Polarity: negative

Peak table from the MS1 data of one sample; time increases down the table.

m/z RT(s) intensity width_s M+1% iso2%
406.269 836 2.3e1 10 - -
125.876 836 1.0e1 5 - -
183.859 836 5.1e0 7 - -
485.282 837 5.2e1 12 - -
102.939 837 1.8e1 6 - -
137.009 837 2.3e1 21 - -
112.984 837 1.2e1 7 - -
138.871 838 3.6e1 13 - -
903.696 838 9.1e0 5 - -
180.862 838 2.0e1 3 - -
184.862 838 9.3e0 4 - -
353.214 839 1.1e1 4 - -
118.924 839 8.4e0 5 - -
188.897 839 5.4e0 4 - -
481.349 840 1.2e1 4 - -
208.832 840 1.2e1 10 - -
125.907 840 9.5e0 6 - -
163.864 840 1.0e1 5 - -
129.870 840 5.1e0 3 - -
140.870 841 1.9e1 6 - -
486.284 841 1.7e1 4 - -
118.903 841 1.2e1 5 - -
199.808 841 1.6e1 9 - -
114.935 842 2.5e1 5 - -
195.808 842 1.8e1 5 - -
317.775 842 8.1e0 2 - -
479.362 842 1.2e1 5 - -
321.211 843 1.5e1 5 - -
324.763 843 1.4e1 4 - -
485.285 843 5.2e1 8 - -
176.828 844 2.9e1 4 - -
113.929 844 1.5e1 5 - -
325.180 844 3.2e1 5 - -
902.690 844 2.2e1 4 - -
182.858 844 1.7e1 9 - -
171.834 844 1.2e1 4 - -
138.869 845 3.8e1 7 - -
137.872 845 7.1e0 5 - -
162.835 845 2.1e1 6 - -
117.926 846 3.0e1 23 - -
199.850 846 1.8e1 8 - -
344.859 846 6.1e0 6 - -
902.668 848 1.6e1 4 - -
110.940 848 7.1e0 5 - -
178.868 848 2.0e1 5 - -
325.192 849 3.2e1 3 - -
263.167 849 2.9e1 3 - -
162.839 849 1.8e1 4 - -
163.859 849 1.1e1 4 - -
485.280 849 4.4e1 4 - -
208.822 850 1.8e1 4 - -
138.872 850 3.2e1 8 - -
144.923 850 6.1e0 5 - -
137.008 851 2.0e1 3 - -
322.748 851 1.6e1 4 - -
127.873 851 1.2e1 6 - -
618.606 851 5.1e0 2 - -
263.163 851 3.5e1 6 - -
406.270 851 2.8e1 26 - -
888.699 851 2.4e1 4 - -
102.916 851 1.5e1 4 - -
146.902 851 4.1e0 2 - -
160.844 852 2.1e1 7 - -
161.867 852 1.8e1 10 - -
421.221 852 1.4e1 4 - -
917.657 852 6.2e0 6 - -
901.692 852 4.0e1 7 - -
486.285 852 1.6e1 3 - -
481.317 852 1.3e1 6 - -
437.330 852 9.1e0 6 - -
164.837 852 7.1e0 2 - -
137.868 852 7.1e0 4 - -
234.818 852 5.4e0 4 - -
915.673 853 9.1e0 5 - -
887.676 853 3.4e1 7 - -
316.728 853 2.4e1 4 - -
159.871 854 1.6e1 6 - -
112.987 854 1.2e1 6 - -
325.183 854 4.1e1 7 - -
163.864 854 1.6e1 5 - -
208.831 854 1.1e1 3 - -
199.796 854 8.1e0 6 - -
140.873 855 1.4e1 4 - -
117.931 855 2.4e1 4 - -
195.806 855 1.5e1 3 - -
171.836 855 9.1e0 6 - -
339.201 855 8.1e0 3 - -
137.007 856 2.0e1 7 - -
318.724 856 2.0e1 4 - -
125.925 856 1.3e1 4 - -
102.941 856 1.5e1 6 - -
102.951 857 8.1e0 6 - -
199.849 857 2.1e1 2 - -
159.873 857 1.8e1 6 - -
200.860 857 1.3e1 5 - -
902.686 858 3.1e1 6 - -
118.899 858 1.0e1 4 - -
884.663 858 9.1e0 5 - -
234.821 858 5.8e0 4 - -
887.691 859 3.9e1 7 - -
451.322 859 1.7e1 5 - -
312.733 859 9.1e0 6 - -
495.342 859 9.1e0 3 - -
114.939 859 1.0e1 5 - -
123.902 859 5.1e0 4 - -
263.161 860 3.5e1 5 - -
114.933 860 1.3e1 4 - -
178.865 860 2.2e1 4 - -
158.933 860 8.1e0 4 - -
117.927 861 3.4e1 24 - -
197.803 861 1.8e1 6 - -
308.735 862 5.2e0 5 - -
199.810 863 7.1e0 5 - -
684.494 863 1.3e1 3 - -
118.900 863 9.8e0 5 - -
606.272 864 3.0e1 6 - -
137.894 864 5.1e0 5 - -
887.697 864 4.6e1 5 - -
173.831 864 1.1e1 8 - -
510.964 864 7.4e0 4 - -
136.874 865 5.5e1 7 - -
901.689 865 5.0e1 10 - -
195.808 865 1.6e1 7 - -
741.528 865 4.1e0 4 - -
162.840 865 1.9e1 4 - -
104.913 865 1.0e1 8 - -
197.865 865 5.1e0 3 - -
655.505 866 1.1e1 3 - -
314.739 866 1.1e1 6 - -
157.927 866 4.1e0 3 - -
518.971 866 1.1e1 3 - -
180.860 867 2.4e1 7 - -
176.828 867 1.9e1 7 - -
118.905 867 1.1e1 5 - -
318.715 867 9.7e0 4 - -
887.683 867 4.8e1 12 - -
195.815 867 1.9e1 7 - -
112.985 867 1.7e1 13 - -
114.949 867 1.0e1 4 - -
741.528 867 4.1e0 4 - -
311.171 868 8.1e0 3 - -
137.005 868 2.0e1 3 - -
657.470 868 7.1e0 3 - -
668.534 868 6.7e0 5 - -
485.286 869 4.7e1 17 - -
263.168 869 3.7e1 5 - -
888.690 869 3.3e1 10 - -
572.414 869 1.2e1 4 - -
406.267 869 3.0e1 5 - -
118.900 869 1.2e1 5 - -
102.932 869 1.0e1 2 - -
943.687 869 7.3e0 4 - -
411.259 870 1.9e1 4 - -
125.929 870 1.2e1 5 - -
188.888 870 5.1e0 4 - -
140.868 870 2.0e1 2 - -
137.008 870 1.7e1 5 - -
423.341 870 8.1e0 3 - -
241.789 870 5.1e0 4 - -
117.925 871 2.9e1 3 - -
178.862 871 2.1e1 11 - -
129.869 871 5.1e0 4 - -
325.187 872 4.7e1 11 - -
200.855 872 1.9e1 10 - -
159.874 872 1.6e1 8 - -
407.271 872 1.0e1 3 - -
101.928 872 8.1e0 8 - -
481.328 872 2.3e1 3 - -
102.940 872 1.4e1 5 - -
120.899 872 6.1e0 4 - -
182.861 873 1.9e1 5 - -
192.925 873 9.0e0 7 - -
206.839 873 7.0e0 4 - -
887.706 873 3.8e1 3 - -
180.861 873 3.2e1 4 - -
654.394 873 1.0e1 4 - -
888.697 874 3.7e1 3 - -
176.830 874 2.1e1 6 - -
162.840 874 1.6e1 8 - -
113.929 874 1.6e1 4 - -
101.937 874 9.1e0 4 - -
883.671 875 1.4e1 4 - -
670.504 875 1.4e1 6 - -
904.668 875 1.2e1 3 - -
691.382 875 1.1e1 4 - -
779.426 875 1.0e1 5 - -
653.415 875 2.6e1 6 - -
451.343 875 1.9e1 5 - -
669.504 875 1.3e1 7 - -
195.808 876 1.6e1 3 - -
114.939 876 1.6e1 6 - -
325.187 877 4.4e1 8 - -
293.182 877 3.2e1 11 - -
117.926 877 2.9e1 4 - -
178.865 877 2.4e1 5 - -
409.249 877 1.6e1 6 - -
889.712 878 1.7e1 13 - -
138.868 879 2.8e1 4 - -
195.818 879 1.8e1 4 - -
208.826 879 1.6e1 8 - -
163.864 879 1.5e1 2 - -
104.915 879 9.1e0 4 - -
125.929 879 1.1e1 5 - -
699.477 880 1.1e1 4 - -
263.163 881 5.3e1 7 - -
112.987 881 1.9e1 7 - -
137.004 881 1.4e1 4 - -
102.930 882 1.1e1 7 - -
200.854 882 2.0e1 8 - -
112.985 882 1.6e1 4 - -
656.433 882 1.5e1 4 - -
451.332 883 3.6e1 5 - -
903.702 883 2.9e1 7 - -
199.806 883 1.3e1 3 - -
494.110 883 1.4e1 6 - -
263.165 884 5.0e1 6 - -
199.856 884 2.0e1 5 - -
135.897 884 8.1e0 5 - -
902.686 884 4.9e1 16 - -
136.872 884 3.9e1 10 - -
452.324 884 1.3e1 7 - -
125.876 884 7.1e0 7 - -
102.949 885 1.4e1 5 - -
197.855 885 1.3e1 5 - -
481.335 885 2.9e1 5 - -
137.009 885 1.4e1 5 - -
138.872 886 3.0e1 14 - -
903.677 886 2.6e1 6 - -
339.202 886 1.1e1 5 - -
684.502 886 1.6e1 3 - -
197.806 887 2.4e1 8 - -
112.988 887 1.8e1 3 - -
443.292 887 1.6e1 6 - -
612.594 887 6.1e0 6 - -
904.693 887 1.9e1 5 - -
407.268 887 1.7e1 5 - -
176.828 888 1.6e1 5 - -
188.891 888 1.3e1 6 - -
118.901 888 1.3e1 7 - -
263.167 889 5.0e1 4 - -
903.688 889 3.3e1 6 - -
197.811 890 2.3e1 6 - -
711.493 890 2.2e1 11 - -
627.459 890 8.1e0 6 - -
713.180 890 1.6e1 4 - -
697.501 891 2.6e1 11 - -
112.984 891 1.9e1 11 - -
299.263 891 1.3e1 4 - -
325.184 891 4.2e1 3 - -
199.849 891 3.2e1 6 - -
176.826 891 1.8e1 9 - -
162.840 891 1.7e1 11 - -
263.165 892 5.1e1 3 - -
451.334 892 3.2e1 6 - -
903.707 892 2.8e1 3 - -
208.823 892 1.7e1 7 - -
102.932 892 1.4e1 4 - -
171.832 892 1.0e1 4 - -
117.923 892 2.8e1 5 - -
916.684 893 1.1e1 4 - -
904.672 894 1.4e1 8 - -
406.270 894 3.3e1 13 - -
481.333 895 2.8e1 5 35 -
698.498 895 1.9e1 8 - -
182.859 895 1.9e1 3 - -
234.821 895 1.4e1 6 - -
102.909 896 1.1e1 6 - -
778.491 896 7.1e0 3 - -
263.167 897 5.7e1 5 - -
160.844 897 2.8e1 9 - -
162.837 897 2.6e1 4 - -
199.802 897 1.4e1 5 - -
163.865 897 1.2e1 4 - -
915.657 898 2.8e1 4 - -
485.283 898 5.4e1 6 - -
113.922 898 1.4e1 6 - -
339.198 898 1.3e1 7 - -
277.144 898 8.6e0 3 - -
451.324 899 3.4e1 9 - -
159.871 899 1.2e1 7 - -
184.871 899 8.1e0 3 - -
197.808 900 2.6e1 8 - -
325.187 900 2.3e1 4 - -
174.830 900 5.6e1 21 - -
845.598 900 1.6e1 7 - -
218.815 901 7.0e0 4 - -
138.871 901 2.6e1 9 - -
615.528 901 6.8e0 4 - -
117.926 902 5.2e1 23 - -
494.110 902 2.5e1 5 - -
407.273 902 2.0e1 5 - -
917.688 902 1.5e1 3 - -
433.340 902 1.0e1 5 - -
197.854 902 9.9e0 5 - -
697.491 902 2.8e1 5 - -
916.660 902 1.8e1 4 - -
492.100 902 1.8e1 5 - -
308.749 902 1.8e1 4 - -
325.181 903 3.9e1 6 - -
199.853 903 3.4e1 13 - -
162.839 903 2.4e1 3 - -
101.931 903 2.2e1 5 - -
349.240 903 1.2e1 4 - -
683.511 903 3.5e1 3 - -
481.330 904 3.1e1 13 - -
903.697 904 4.5e1 4 - -
160.840 905 2.4e1 4 - -
915.673 905 2.2e1 6 - -
249.153 905 1.0e1 6 - -
465.333 905 3.6e1 5 - -
199.806 906 1.7e1 10 - -
713.489 906 1.6e1 4 - -
482.333 906 1.3e1 6 - -
206.830 906 1.2e1 8 - -
264.162 906 1.0e1 9 - -
136.895 906 3.5e1 4 - -
884.664 906 2.1e1 3 - -
352.287 906 2.0e1 9 - -
161.864 906 2.0e1 9 - -
903.681 907 3.6e1 3 - -
466.340 907 1.5e1 7 - -
310.743 907 1.3e1 3 - -
169.874 907 1.2e1 3 - -
102.944 907 1.0e1 4 - -
200.860 907 3.5e1 8 - -
641.408 907 3.0e1 4 - -
118.929 907 2.1e1 8 - -
118.902 907 1.3e1 8 - -
241.794 907 1.3e1 4 - -
199.799 908 1.2e1 5 - -
293.174 908 3.6e1 9 - -
697.521 908 2.7e1 7 - -
180.854 908 1.4e1 5 - -
900.701 908 1.4e1 5 - -
174.872 908 1.1e1 8 - -
425.274 908 8.1e0 6 - -
199.850 909 4.7e1 7 - -
160.844 909 2.9e1 6 - -
883.659 909 2.7e1 3 - -
695.473 909 1.4e1 4 - -
467.328 910 3.2e1 6 - -
125.924 910 3.0e1 10 - -
684.518 910 2.3e1 4 - -
112.985 911 3.2e1 22 - -
197.808 911 2.9e1 11 - -
180.865 911 1.3e1 6 - -
697.494 911 3.3e1 4 - -
113.927 911 2.7e1 10 - -
492.108 912 4.1e1 5 - -
711.495 912 2.6e1 5 - -
306.741 912 1.1e1 5 - -
200.855 913 3.3e1 5 - -
698.512 913 2.3e1 4 - -
407.275 913 2.0e1 6 - -
466.342 913 1.5e1 6 - -
481.340 913 2.7e1 5 - -
469.316 913 1.7e1 9 - -
127.870 913 9.5e0 6 - -
135.892 914 1.5e1 4 - -
216.856 914 3.1e1 5 - -
101.928 914 3.0e1 3 - -
933.695 914 1.2e1 5 - -
667.510 915 2.1e1 4 - -
199.851 915 4.2e1 2 - -
162.840 915 3.6e1 5 - -
684.517 915 3.2e1 4 - -
160.840 916 3.0e1 7 - -
197.811 916 2.9e1 6 - -
917.689 916 1.9e1 5 - -
308.749 916 1.7e1 3 - -
195.813 916 3.1e1 9 - -
700.516 916 1.6e1 4 - -
325.183 917 3.7e1 9 - -
884.653 917 2.5e1 6 - -
686.492 917 1.1e1 4 - -
164.842 917 1.3e1 9 - -
883.665 918 3.6e1 9 - -
698.488 918 2.1e1 5 - -
667.523 918 2.0e1 3 - -
457.308 918 3.7e1 5 - -
726.516 918 1.1e1 6 - -
669.503 919 5.2e1 9 - -
889.694 919 5.0e1 2 - -
195.808 919 3.1e1 3 - -
118.901 919 1.8e1 6 - -
831.629 919 1.7e1 3 - -
507.380 919 1.6e1 4 - -
306.753 919 1.3e1 5 - -
113.928 920 2.0e1 6 - -
714.154 920 1.9e1 8 - -
492.105 920 4.9e1 5 - -
101.930 920 2.5e1 12 - -
628.451 920 2.1e1 3 - -
697.497 921 4.5e1 7 - -
197.806 921 3.6e1 6 - -
136.892 921 3.4e1 4 - -
114.937 921 2.6e1 6 - -
466.333 921 1.9e1 6 - -
180.857 921 1.5e1 5 - -
176.827 921 1.4e1 9 - -
